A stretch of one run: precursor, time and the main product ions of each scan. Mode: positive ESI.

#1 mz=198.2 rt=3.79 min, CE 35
67.1, 7
69.2, 26
71.0, 8
72.1, 13
79.0, 15
81.2, 26
83.2, 41
86.2, 10
93.1, 25
95.2, 26
97.1, 51
100.1, 19
107.2, 35
109.2, 12
111.2, 16
114.2, 10
121.0, 33
124.3, 8
128.1, 15
135.1, 11
139.2, 8
156.3, 11
157.1, 17
158.1, 100
163.3, 9
179.1, 17
180.1, 32
181.3, 14

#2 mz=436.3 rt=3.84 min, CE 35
149.2, 4
279.0, 6
391.1, 100
392.0, 9

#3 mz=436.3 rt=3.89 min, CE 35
148.9, 6
391.0, 100
392.0, 4

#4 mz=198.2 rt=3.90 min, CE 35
67.0, 11
69.2, 39
70.2, 9
72.1, 18
79.1, 13
81.2, 43
83.1, 53
86.1, 11
93.1, 33
95.1, 35
97.1, 72
100.2, 18
107.1, 29
110.1, 10
111.1, 29
114.1, 14
121.2, 34
124.2, 9
125.2, 12
128.2, 13
135.2, 21
154.9, 12
156.1, 18
157.1, 20
158.1, 100
179.1, 30
180.1, 51
181.2, 25

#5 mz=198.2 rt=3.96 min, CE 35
69.1, 22
72.2, 14
79.1, 19
81.1, 33
83.1, 52
86.1, 10
93.1, 25
95.1, 34
96.2, 9
97.2, 59
100.2, 13
107.1, 44
111.2, 27
114.2, 13
121.2, 33
123.2, 9
128.1, 15
135.1, 14
139.2, 8
155.2, 16
156.1, 8
157.1, 26
158.1, 100
163.2, 12
170.2, 9
179.0, 32
180.0, 51
181.2, 20

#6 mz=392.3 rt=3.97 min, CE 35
149.1, 100
150.1, 9
167.1, 20
259.8, 3
260.7, 12
279.0, 34
280.1, 4

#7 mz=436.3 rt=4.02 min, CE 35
149.0, 4
391.0, 100
392.0, 11

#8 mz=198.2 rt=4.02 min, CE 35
67.1, 19
69.1, 57
71.2, 14
72.1, 13
79.0, 25
81.2, 46
83.2, 82
86.2, 16
93.1, 36
95.2, 37
97.2, 99
100.2, 14
107.0, 49
109.2, 17
111.1, 42
114.0, 16
121.2, 46
125.2, 20
128.3, 28
135.2, 17
137.2, 13
155.2, 28
157.1, 22
158.0, 100
163.1, 13
179.3, 46
180.2, 49
181.3, 36

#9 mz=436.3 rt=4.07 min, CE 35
149.1, 5
260.9, 4
378.1, 2
391.0, 100
392.1, 9

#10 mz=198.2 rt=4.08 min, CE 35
69.2, 35
72.1, 14
79.2, 9
81.1, 31
82.3, 14
83.1, 67
84.1, 10
86.3, 17
93.1, 25
95.2, 42
96.5, 12
97.1, 57
100.2, 17
107.2, 47
109.2, 12
111.1, 19
114.1, 26
121.2, 28
125.2, 15
128.2, 21
135.2, 21
155.1, 10
156.3, 12
157.1, 11
158.1, 100
179.2, 30
180.1, 60
181.1, 21

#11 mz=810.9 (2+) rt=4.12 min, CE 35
308.3, 4
538.3, 4
666.1, 22
667.0, 4
672.2, 3
680.1, 86
681.1, 15
722.3, 13
723.1, 15
727.7, 10
736.4, 89
737.1, 100
780.5, 5
787.9, 15
788.6, 20
793.2, 11
793.9, 6
994.5, 5
1065.6, 12
1066.7, 8
1067.6, 3
1136.7, 4
1164.6, 29
1165.6, 20
1166.6, 8
1181.7, 3
1221.5, 15
1222.7, 10

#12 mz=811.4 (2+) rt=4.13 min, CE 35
439.3, 4
666.1, 22
679.4, 7
680.1, 77
681.1, 25
722.4, 13
723.2, 10
727.8, 4
728.7, 3
736.4, 100
737.1, 85
738.1, 5
738.9, 3
764.7, 3
779.9, 4
788.1, 24
789.1, 9
793.1, 7
794.1, 8
994.5, 5
1065.5, 14
1066.5, 6
1164.6, 25
1165.6, 20
1166.6, 4
1167.7, 4
1221.7, 8
1222.7, 7

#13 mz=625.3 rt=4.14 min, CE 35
195.0, 4
354.1, 4
363.4, 4
381.3, 5
395.3, 19
396.4, 4
411.4, 6
413.3, 58
414.4, 10
436.4, 3
448.3, 8
591.4, 6
592.3, 5
593.4, 16
594.2, 8
607.3, 100
608.4, 38

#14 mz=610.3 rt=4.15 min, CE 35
192.1, 2
195.1, 14
224.3, 4
236.3, 8
337.5, 2
348.3, 3
364.2, 3
365.3, 16
366.3, 4
368.3, 12
369.4, 4
381.2, 3
395.3, 8
396.3, 15
397.3, 100
398.3, 24
399.5, 2
436.3, 14
437.2, 3
448.3, 86
449.2, 25
450.2, 5
577.2, 28
578.2, 7
591.3, 3
592.4, 4
593.4, 2

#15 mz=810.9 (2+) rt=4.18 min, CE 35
308.3, 3
555.3, 2
666.1, 29
667.3, 3
671.8, 3
680.0, 64
681.1, 16
722.7, 15
723.5, 3
727.7, 6
728.6, 3
736.6, 100
737.4, 27
780.7, 4
788.2, 17
789.0, 5
793.1, 8
793.9, 4
994.6, 2
995.5, 3
1065.6, 11
1066.6, 5
1164.5, 16
1165.5, 10
1166.5, 3
1221.6, 10
1222.5, 5
1223.7, 3

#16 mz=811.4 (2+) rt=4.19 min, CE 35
308.3, 3
439.2, 3
533.4, 3
626.4, 3
666.1, 21
666.9, 9
671.6, 5
679.8, 42
680.6, 35
722.6, 20
723.6, 7
727.3, 3
728.1, 5
736.6, 100
737.6, 25
788.1, 26
788.9, 5
793.3, 5
794.1, 3
994.5, 4
1065.5, 7
1066.6, 4
1164.7, 19
1165.8, 9
1166.8, 4
1221.6, 9
1222.7, 8
1359.8, 3

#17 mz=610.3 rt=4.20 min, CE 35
174.2, 2
195.2, 16
196.1, 2
224.3, 4
236.2, 8
348.4, 2
364.7, 4
365.4, 11
366.3, 5
368.1, 11
380.4, 2
395.3, 9
396.6, 24
397.4, 100
398.4, 25
399.3, 5
413.3, 3
434.2, 3
436.3, 13
437.3, 3
448.3, 96
449.3, 21
450.3, 4
577.3, 25
578.4, 7
591.4, 4
593.4, 3

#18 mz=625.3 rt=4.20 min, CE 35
294.3, 2
324.0, 4
349.3, 3
352.8, 2
381.2, 8
395.3, 17
396.3, 4
411.2, 11
413.2, 45
414.4, 6
593.4, 11
607.4, 100
608.4, 30
609.5, 3

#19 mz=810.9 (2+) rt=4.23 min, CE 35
665.9, 12
666.6, 13
679.9, 31
680.5, 27
681.4, 4
722.7, 16
723.6, 3
727.7, 8
728.7, 2
736.6, 100
737.5, 15
738.2, 3
788.1, 15
789.0, 3
793.2, 5
794.0, 5
994.7, 4
1065.6, 6
1066.7, 4
1164.7, 23
1165.6, 14
1166.7, 4
1221.6, 8
1222.7, 5
1223.7, 3

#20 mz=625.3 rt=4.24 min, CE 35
195.2, 4
381.2, 8
395.3, 14
396.4, 7
411.3, 5
413.3, 47
414.3, 8
436.3, 3
591.5, 4
593.3, 15
607.3, 100
608.4, 33
609.5, 4

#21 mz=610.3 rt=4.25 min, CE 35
174.2, 3
192.2, 2
195.0, 15
224.2, 3
236.2, 8
337.2, 2
348.3, 2
365.2, 12
366.3, 4
368.2, 12
395.3, 4
396.3, 13
397.3, 100
398.3, 24
399.3, 4
434.3, 5
436.3, 12
437.3, 3
448.2, 95
449.2, 25
450.4, 3
577.4, 26
578.4, 8
592.4, 6
593.4, 3

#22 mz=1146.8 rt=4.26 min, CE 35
1043.7, 3
1068.7, 3
1083.4, 2
1101.4, 100
1102.6, 10

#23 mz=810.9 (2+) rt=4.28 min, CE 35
308.3, 3
439.1, 3
456.3, 2
666.1, 16
666.9, 5
680.1, 60
680.9, 12
681.8, 4
722.7, 15
723.7, 5
727.6, 4
728.5, 4
736.7, 100
737.6, 20
738.5, 3
788.2, 21
789.1, 5
793.2, 7
794.0, 3
994.5, 6
1065.6, 8
1066.6, 4
1136.7, 3
1164.5, 17
1165.6, 14
1166.6, 5
1221.6, 9
1222.6, 5

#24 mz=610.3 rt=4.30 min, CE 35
174.2, 4
195.0, 17
196.1, 3
224.3, 3
236.1, 9
336.3, 2
337.3, 3
365.2, 12
366.3, 4
368.2, 7
380.3, 4
381.3, 2
395.3, 6
396.3, 9
397.3, 97
398.3, 24
399.4, 2
413.4, 4
434.4, 4
435.5, 2
436.2, 15
448.3, 100
449.2, 23
450.3, 5
577.3, 21
578.4, 10
592.4, 5
593.3, 3

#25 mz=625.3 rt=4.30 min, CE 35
189.9, 2
363.3, 3
381.2, 8
395.3, 19
396.1, 4
411.3, 8
413.3, 40
414.4, 12
436.2, 3
450.4, 3
593.3, 16
594.3, 3
607.3, 100
608.4, 34
609.5, 3

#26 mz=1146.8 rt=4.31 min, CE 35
665.5, 4
892.8, 3
1043.5, 3
1083.7, 3
1101.5, 100
1102.6, 5

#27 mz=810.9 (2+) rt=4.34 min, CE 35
308.3, 4
456.3, 2
666.1, 15
667.1, 4
679.8, 37
680.4, 25
681.1, 10
722.7, 15
723.5, 3
727.7, 7
736.6, 100
737.6, 21
780.7, 2
787.9, 10
788.6, 12
792.8, 2
793.6, 8
994.5, 4
995.5, 3
1065.5, 7
1066.6, 5
1164.6, 20
1165.7, 11
1166.7, 4
1221.6, 10
1222.6, 6
1223.7, 2

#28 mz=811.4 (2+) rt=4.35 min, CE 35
666.1, 16
667.1, 3
671.7, 2
679.9, 30
680.6, 27
681.6, 4
722.6, 15
723.5, 4
727.8, 7
736.6, 100
737.6, 15
788.1, 14
789.0, 6
792.6, 3
793.7, 8
794.5, 3
994.4, 5
995.6, 2
1065.5, 8
1066.7, 5
1164.6, 17
1165.6, 10
1166.6, 5
1221.7, 9
1222.6, 4

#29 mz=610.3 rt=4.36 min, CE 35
174.2, 3
195.2, 14
196.1, 2
224.1, 2
236.2, 8
336.2, 3
365.3, 11
366.2, 3
368.3, 12
369.4, 2
380.3, 2
395.3, 5
397.3, 100
398.3, 25
399.3, 4
434.3, 2
435.3, 2
436.3, 13
437.4, 2
448.2, 88
449.2, 23
450.2, 5
577.3, 23
578.4, 9
579.4, 2
591.3, 3
592.4, 3

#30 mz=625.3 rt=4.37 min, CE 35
195.2, 2
363.3, 3
381.3, 10
395.3, 17
396.3, 5
411.3, 7
413.2, 54
414.3, 12
436.2, 2
450.3, 4
591.4, 2
593.3, 12
594.1, 5
607.3, 100
608.4, 30
609.2, 4

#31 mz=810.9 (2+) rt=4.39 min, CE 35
308.2, 3
439.4, 5
456.3, 3
666.1, 32
667.0, 6
671.3, 5
679.8, 44
680.6, 50
681.5, 5
722.7, 20
723.5, 5
727.7, 3
728.7, 5
736.5, 100
737.2, 94
788.3, 26
792.6, 3
793.8, 9
994.6, 8
995.6, 3
1065.6, 14
1066.7, 6
1164.6, 27
1165.6, 20
1166.7, 6
1221.6, 12
1222.7, 9
1223.7, 3

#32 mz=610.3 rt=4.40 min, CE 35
174.1, 3
195.2, 17
196.2, 3
236.3, 10
336.3, 2
348.4, 3
365.2, 11
366.2, 5
368.3, 11
369.4, 2
395.4, 7
396.6, 19
397.4, 100
398.3, 25
399.4, 5
434.3, 3
436.3, 12
437.3, 3
448.3, 100
449.3, 28
450.3, 3
560.5, 3
577.3, 26
578.3, 8
579.4, 5
591.4, 2
592.3, 3
593.4, 2

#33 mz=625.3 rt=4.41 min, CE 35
195.2, 2
324.2, 3
363.3, 3
381.2, 4
382.2, 2
395.3, 13
396.3, 4
411.3, 4
413.3, 48
414.4, 13
450.3, 2
593.3, 14
594.3, 5
607.3, 100
608.3, 40

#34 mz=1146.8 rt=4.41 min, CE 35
665.6, 3
1043.5, 4
1101.5, 100
1102.5, 14

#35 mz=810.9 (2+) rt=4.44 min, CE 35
308.2, 3
666.1, 17
666.9, 4
671.3, 3
680.1, 57
681.1, 13
722.4, 8
723.1, 7
727.7, 8
728.5, 2
736.7, 100
737.6, 22
780.4, 2
788.3, 16
789.3, 4
792.8, 3
793.5, 3
794.2, 6
994.6, 6
995.6, 2
1065.5, 7
1066.6, 5
1164.6, 18
1165.6, 11
1166.6, 5
1221.6, 8
1222.6, 8

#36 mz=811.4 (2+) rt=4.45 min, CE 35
308.3, 4
421.2, 3
538.3, 5
666.2, 29
667.0, 9
680.1, 99
681.1, 31
722.4, 17
723.1, 18
727.7, 7
728.5, 4
736.4, 96
737.1, 100
738.1, 10
788.0, 17
788.8, 13
793.2, 14
794.1, 8
994.6, 6
995.5, 4
1065.5, 15
1066.6, 9
1164.6, 38
1165.6, 22
1166.7, 7
1221.6, 14
1222.6, 13
1223.7, 3

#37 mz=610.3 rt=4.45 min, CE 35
192.1, 2
195.2, 19
196.2, 2
224.3, 5
236.1, 8
337.4, 2
365.4, 11
366.3, 5
367.7, 3
368.4, 11
369.3, 2
380.3, 3
381.4, 2
395.3, 5
396.4, 11
397.3, 99
398.3, 20
399.3, 4
434.4, 3
436.3, 14
437.4, 2
448.3, 100
449.3, 23
450.4, 4
560.1, 2
577.4, 21
578.3, 11
592.4, 4

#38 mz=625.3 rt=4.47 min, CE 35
195.0, 4
238.2, 2
294.2, 2
336.3, 3
363.3, 4
381.3, 6
395.4, 12
396.4, 5
411.3, 9
412.4, 2
413.2, 45
414.4, 8
534.2, 2
575.3, 2
591.3, 4
593.3, 15
594.3, 7
607.4, 100
608.4, 29
609.3, 3

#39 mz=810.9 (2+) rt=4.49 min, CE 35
308.3, 4
456.3, 3
666.1, 27
667.1, 5
671.6, 4
680.1, 100
681.0, 13
722.5, 23
723.6, 5
727.6, 8
728.4, 4
736.4, 93
737.1, 92
788.2, 27
788.9, 8
793.5, 12
794.3, 4
994.5, 7
995.6, 5
1065.5, 11
1066.5, 8
1067.6, 3
1164.6, 30
1165.6, 18
1166.7, 8
1221.7, 14
1222.6, 7
1223.5, 5

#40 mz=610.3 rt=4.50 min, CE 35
195.1, 16
224.2, 3
236.2, 6
336.1, 3
365.1, 14
366.2, 5
368.3, 12
369.3, 3
380.3, 3
395.3, 6
396.5, 13
397.3, 100
398.3, 23
399.4, 3
434.2, 3
436.2, 12
437.2, 3
448.3, 95
449.3, 23
450.3, 5
577.4, 23
578.4, 12
592.2, 5
593.3, 3

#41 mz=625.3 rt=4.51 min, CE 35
195.1, 5
322.3, 2
324.3, 3
354.3, 3
363.3, 4
381.3, 10
395.3, 20
396.4, 8
411.3, 5
413.2, 50
414.3, 8
415.5, 2
448.5, 2
593.3, 17
594.0, 4
607.4, 100
608.4, 30
609.3, 4

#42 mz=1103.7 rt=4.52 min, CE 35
339.3, 7
391.3, 5
485.3, 10
486.3, 12
487.3, 5
514.4, 7
536.5, 6
607.4, 13
608.5, 6
632.4, 6
633.3, 4
647.4, 35
648.4, 11
665.4, 100
666.4, 39
667.4, 7
745.3, 5
834.4, 7
891.5, 6
892.4, 12
893.1, 9
1043.5, 37
1044.5, 19
1045.6, 5
1073.7, 4
1083.6, 29
1084.6, 17
1085.6, 6

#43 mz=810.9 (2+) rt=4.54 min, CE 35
308.3, 5
456.4, 5
666.1, 29
671.4, 7
680.1, 100
680.9, 14
681.5, 6
722.7, 30
723.4, 11
727.8, 12
736.4, 97
737.1, 96
738.0, 17
788.2, 28
788.9, 12
789.7, 5
793.3, 13
794.2, 6
994.6, 10
995.6, 4
1065.5, 16
1066.5, 6
1164.6, 38
1165.6, 26
1166.6, 9
1221.6, 14
1222.8, 12
1358.8, 5

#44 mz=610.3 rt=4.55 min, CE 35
174.2, 2
195.1, 15
224.2, 2
236.2, 10
336.3, 2
348.2, 2
364.7, 3
365.4, 10
366.3, 4
368.2, 8
381.4, 3
395.3, 7
396.5, 14
397.3, 92
398.3, 23
399.3, 4
434.2, 4
436.2, 13
437.3, 4
448.3, 100
449.3, 20
450.3, 5
577.3, 24
578.4, 8
591.4, 2
592.4, 3

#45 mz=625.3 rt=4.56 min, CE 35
195.1, 3
364.4, 2
379.1, 2
381.3, 8
382.4, 2
395.3, 19
396.4, 4
411.4, 5
413.3, 61
414.2, 9
448.3, 5
450.3, 2
549.3, 3
575.4, 3
576.3, 3
593.3, 16
594.3, 6
607.3, 100
608.4, 46
609.5, 4

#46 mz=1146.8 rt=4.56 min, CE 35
665.4, 3
892.7, 3
1043.4, 3
1101.5, 100
1102.5, 9

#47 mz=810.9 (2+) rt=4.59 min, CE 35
308.3, 3
439.2, 3
538.3, 2
666.2, 20
667.0, 3
680.1, 70
681.0, 11
722.7, 15
723.6, 3
727.7, 6
728.7, 2
736.6, 100
737.5, 15
738.4, 2
788.1, 17
789.0, 3
793.2, 6
794.2, 5
994.5, 3
1065.5, 8
1066.5, 6
1164.6, 19
1165.6, 11
1166.7, 4
1221.6, 8
1222.7, 5

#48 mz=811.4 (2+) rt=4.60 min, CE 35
308.3, 3
456.3, 3
538.3, 2
666.1, 15
667.2, 4
680.1, 62
681.1, 11
722.6, 13
723.7, 4
727.7, 9
728.5, 2
736.6, 100
737.6, 24
780.6, 3
788.2, 20
789.1, 4
793.3, 6
794.2, 5
994.5, 5
1065.6, 7
1066.6, 4
1164.6, 20
1165.6, 15
1166.8, 4
1181.7, 2
1221.7, 8
1222.7, 5

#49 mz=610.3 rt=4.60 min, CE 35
174.3, 3
195.2, 18
196.2, 3
224.2, 3
236.2, 7
353.3, 2
365.2, 15
366.3, 4
368.3, 9
369.3, 4
381.3, 3
395.3, 6
396.5, 14
397.3, 100
398.3, 27
399.3, 5
413.4, 3
434.2, 4
436.2, 14
437.3, 2
448.3, 99
449.2, 23
450.3, 4
577.4, 19
578.3, 7
591.3, 3
592.3, 4
593.3, 3

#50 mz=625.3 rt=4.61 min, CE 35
195.2, 4
321.1, 2
381.3, 10
395.3, 19
396.4, 5
411.3, 5
413.3, 41
414.3, 7
448.3, 3
593.3, 13
594.2, 5
607.3, 100
608.4, 34
609.4, 4

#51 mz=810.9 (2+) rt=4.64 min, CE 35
308.4, 3
456.3, 3
665.8, 10
666.6, 11
671.0, 3
679.8, 28
680.6, 35
681.5, 3
722.7, 15
723.6, 2
727.7, 7
728.6, 3
736.6, 100
737.6, 20
788.2, 21
789.1, 3
793.2, 8
793.9, 3
994.6, 3
995.5, 2
1065.5, 9
1066.5, 5
1164.6, 18
1165.5, 12
1166.6, 4
1221.6, 8
1222.6, 7
1358.7, 3

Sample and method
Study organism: Glycine max
Mass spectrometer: LTQ-FT (Thermo Fisher Scientific)
Run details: tissue: green seed; cultivar: Koitozairai; organism: Glycine max
Title: Comparison of seed metabolites among soybean varieties
